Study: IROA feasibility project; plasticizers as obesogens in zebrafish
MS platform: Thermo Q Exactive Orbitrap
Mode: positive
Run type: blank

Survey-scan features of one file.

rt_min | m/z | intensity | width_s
0.07 | 113.017 | 2.1e6 | 1
0.07 | 91.505 | 1.7e6 | 1
0.07 | 111.519 | 1.5e6 | 1
0.07 | 172.956 | 1.3e6 | 1
0.07 | 77.500 | 1.1e6 | 1
0.07 | 163.990 | 9.4e5 | 1
0.07 | 104.107 | 8.7e5 | 1
0.07 | 139.988 | 5.9e5 | 1
0.07 | 131.533 | 4.6e5 | 1
0.07 | 117.139 | 4.2e5 | 1
0.07 | 91.008 | 3.2e5 | 1
0.07 | 122.964 | 2.9e5 | 1
0.07 | 168.988 | 2.5e5 | 1
0.07 | 92.503 | 2.2e5 | 1
0.07 | 125.071 | 1.9e5 | 1
0.07 | 88.004 | 1.8e5 | 1
0.07 | 116.107 | 1.8e5 | 1
0.07 | 147.477 | 1.5e5 | 1
0.07 | 132.531 | 1.4e5 | 1
0.07 | 72.081 | 1.4e5 | 1
0.07 | 182.985 | 5.1e7 | 1
0.07 | 141.958 | 3.5e7 | 1
0.07 | 98.014 | 2.3e7 | 1
0.07 | 90.526 | 1.7e7 | 2
0.07 | 99.512 | 1.6e7 | 1
0.07 | 113.963 | 1.5e7 | 1
0.07 | 97.515 | 1.4e7 | 1
0.07 | 102.034 | 1.3e7 | 1
0.07 | 77.999 | 7.5e6 | 1
0.07 | 89.008 | 7.2e6 | 1
0.07 | 154.990 | 6.1e6 | 1
0.07 | 100.510 | 5.6e6 | 1
0.07 | 181.988 | 5.1e6 | 1
0.07 | 81.521 | 5.0e6 | 1
0.07 | 125.986 | 4.6e6 | 1
0.07 | 140.961 | 4.4e6 | 1
0.07 | 159.969 | 3.9e6 | 1
0.07 | 180.990 | 3.0e6 | 1
0.07 | 167.012 | 2.7e6 | 1
0.07 | 139.963 | 2.4e6 | 1
0.07 | 112.967 | 2.1e6 | 1
0.07 | 186.980 | 1.9e6 | 1
0.07 | 100.011 | 1.3e6 | 1
0.07 | 148.474 | 1.3e6 | 1
0.07 | 91.027 | 1.2e6 | 2
0.07 | 70.012 | 1.1e6 | 1
0.07 | 101.509 | 8.1e5 | 1
0.07 | 117.028 | 7.4e5 | 1
0.07 | 131.974 | 7.0e5 | 1
0.07 | 108.518 | 6.7e5 | 1
0.07 | 224.011 | 6.1e5 | 1
0.07 | 100.932 | 5.5e5 | 1
0.07 | 158.972 | 5.2e5 | 1
0.07 | 153.993 | 5.2e5 | 1
0.07 | 137.987 | 5.1e5 | 1
0.07 | 78.999 | 5.1e5 | 1
0.07 | 157.479 | 4.9e5 | 1
0.07 | 285.893 | 4.5e5 | 1
0.07 | 147.976 | 4.5e5 | 1
0.07 | 145.954 | 4.4e5 | 1
0.07 | 127.961 | 4.3e5 | 1
0.07 | 77.001 | 4.3e5 | 1
0.07 | 152.995 | 4.1e5 | 1
0.07 | 271.917 | 4.0e5 | 1
0.07 | 174.953 | 4.0e5 | 1
0.07 | 300.920 | 3.8e5 | 1
0.07 | 305.898 | 3.7e5 | 1
0.07 | 107.517 | 3.6e5 | 1
0.07 | 259.893 | 3.5e5 | 1
0.07 | 131.929 | 3.3e5 | 1
0.07 | 119.025 | 3.3e5 | 1
0.07 | 72.937 | 3.0e5 | 1
0.07 | 102.509 | 3.0e5 | 1
0.07 | 96.961 | 2.9e5 | 1
0.07 | 163.490 | 2.9e5 | 1
0.07 | 185.982 | 2.8e5 | 1
0.07 | 91.006 | 2.7e5 | 1
0.07 | 86.506 | 2.7e5 | 1
0.07 | 201.990 | 2.6e5 | 1
0.07 | 234.956 | 2.6e5 | 1
0.07 | 114.964 | 2.6e5 | 1
0.07 | 145.971 | 2.6e5 | 1
0.07 | 193.929 | 2.4e5 | 1
0.07 | 226.012 | 2.3e5 | 1
0.07 | 104.512 | 2.3e5 | 1
0.07 | 142.991 | 2.2e5 | 1
0.07 | 113.518 | 2.1e5 | 1
0.07 | 79.996 | 2.1e5 | 1
0.07 | 136.468 | 1.9e5 | 1
0.07 | 119.523 | 1.8e5 | 1
0.07 | 138.980 | 1.8e5 | 1
0.07 | 289.889 | 1.8e5 | 1
0.07 | 91.024 | 1.7e5 | 3
0.07 | 108.015 | 1.6e5 | 1
0.07 | 129.979 | 1.5e5 | 1
0.07 | 116.070 | 1.5e5 | 8
0.07 | 160.964 | 1.4e5 | 2
0.07 | 138.495 | 1.8e5 | 1
0.07 | 149.988 | 1.6e5 | 1
0.07 | 198.209 | 1.5e5 | 1
0.08 | 158.961 | 2.4e6 | 9
0.08 | 130.966 | 2.0e6 | 2
0.08 | 171.992 | 1.9e6 | 3
0.08 | 162.998 | 5.9e5 | 15
0.08 | 199.987 | 5.6e5 | 4
0.08 | 119.013 | 3.3e5 | 2
0.08 | 156.966 | 1.7e5 | 8
0.08 | 167.998 | 1.4e5 | 2
0.08 | 126.972 | 1.6e5 | 2
0.09 | 148.977 | 7.1e5 | 12
0.09 | 195.993 | 1.6e5 | 4
0.11 | 143.040 | 1.8e5 | 8
0.16 | 186.956 | 1.7e5 | 23
0.17 | 176.972 | 3.8e5 | 19
0.19 | 94.005 | 2.3e5 | 16
0.20 | 74.060 | 3.2e5 | 24
0.25 | 119.081 | 1.6e5 | 24
0.27 | 97.029 | 1.9e5 | 30
0.29 | 162.007 | 1.9e5 | 65
0.57 | 120.023 | 2.4e6 | 3
0.57 | 158.002 | 2.3e6 | 3
0.57 | 130.008 | 1.9e6 | 3
0.57 | 148.019 | 1.0e6 | 3
0.57 | 176.013 | 3.7e5 | 3
0.57 | 102.013 | 3.6e5 | 3
0.57 | 106.992 | 2.4e5 | 3
0.57 | 125.002 | 1.9e5 | 3
0.57 | 97.008 | 1.7e5 | 3
0.57 | 143.040 | 8.6e5 | 3
0.59 | 151.035 | 2.5e5 | 7
0.59 | 79.018 | 2.2e6 | 416
0.59 | 122.019 | 1.4e6 | 3
0.59 | 145.035 | 8.2e5 | 3
0.59 | 150.014 | 7.3e5 | 3
0.59 | 128.019 | 4.8e5 | 7
0.59 | 132.004 | 4.1e5 | 3
0.59 | 82.537 | 3.2e5 | 5
0.59 | 110.009 | 2.1e5 | 4
0.59 | 92.522 | 2.0e5 | 30
0.59 | 149.953 | 1.8e5 | 3
0.60 | 127.989 | 2.1e5 | 3
0.63 | 140.068 | 7.8e5 | 32
0.65 | 90.976 | 9.6e5 | 2
0.65 | 82.026 | 6.4e5 | 3
0.65 | 226.951 | 3.7e5 | 2
0.65 | 152.947 | 1.7e5 | 3
0.65 | 220.935 | 1.7e5 | 2
0.66 | 156.042 | 8.8e5 | 3
0.69 | 83.022 | 3.7e5 | 60
0.74 | 118.086 | 1.3e6 | 849
0.97 | 82.537 | 1.5e5 | 10
1.28 | 82.537 | 2.0e5 | 18
1.44 | 129.052 | 2.6e5 | 3
2.02 | 116.053 | 5.8e5 | 5
2.17 | 89.035 | 1.4e5 | 128
2.66 | 102.034 | 4.9e5 | 74
3.77 | 102.034 | 3.4e5 | 19
4.43 | 83.022 | 4.5e5 | 272
4.52 | 102.034 | 4.8e5 | 47
4.78 | 139.982 | 9.2e5 | 344
4.80 | 98.984 | 2.9e5 | 514
4.85 | 143.996 | 1.4e6 | 369
4.85 | 159.969 | 1.4e6 | 348
4.97 | 88.023 | 2.2e6 | 366
5.14 | 116.966 | 1.6e5 | 230
5.20 | 120.981 | 1.7e5 | 200
5.29 | 84.960 | 9.1e5 | 255
5.32 | 102.970 | 5.8e5 | 213
5.64 | 82.537 | 1.4e5 | 6
5.96 | 101.528 | 1.4e5 | 589
6.01 | 90.055 | 4.9e5 | 57
6.09 | 157.083 | 1.5e5 | 3
6.19 | 162.998 | 5.6e5 | 135
6.27 | 122.547 | 3.9e5 | 1
6.30 | 102.128 | 4.2e5 | 9
6.30 | 131.081 | 2.6e5 | 55
6.36 | 122.547 | 1.7e5 | 1
6.48 | 157.083 | 2.8e5 | 4
6.50 | 185.626 | 2.4e5 | 5
6.51 | 122.547 | 2.6e5 | 1
6.52 | 123.080 | 1.5e5 | 9
6.64 | 194.118 | 9.5e5 | 13
6.66 | 195.121 | 1.5e5 | 14
6.78 | 98.512 | 1.9e6 | 246
6.81 | 122.547 | 1.0e6 | 1
6.81 | 82.537 | 6.3e5 | 310
6.83 | 157.083 | 2.9e5 | 3
6.83 | 135.101 | 2.5e5 | 2
6.97 | 145.035 | 3.5e5 | 180
7.04 | 70.012 | 9.1e5 | 34
7.07 | 178.123 | 3.0e5 | 8
7.09 | 114.091 | 5.1e5 | 3
7.09 | 239.148 | 1.4e5 | 3
7.17 | 70.012 | 9.4e5 | 19
7.24 | 99.512 | 3.4e5 | 262
7.26 | 100.510 | 1.6e5 | 213
7.34 | 300.201 | 2.1e5 | 2
7.38 | 146.980 | 1.8e5 | 22
7.38 | 150.127 | 1.5e6 | 3
7.39 | 192.138 | 3.8e5 | 3
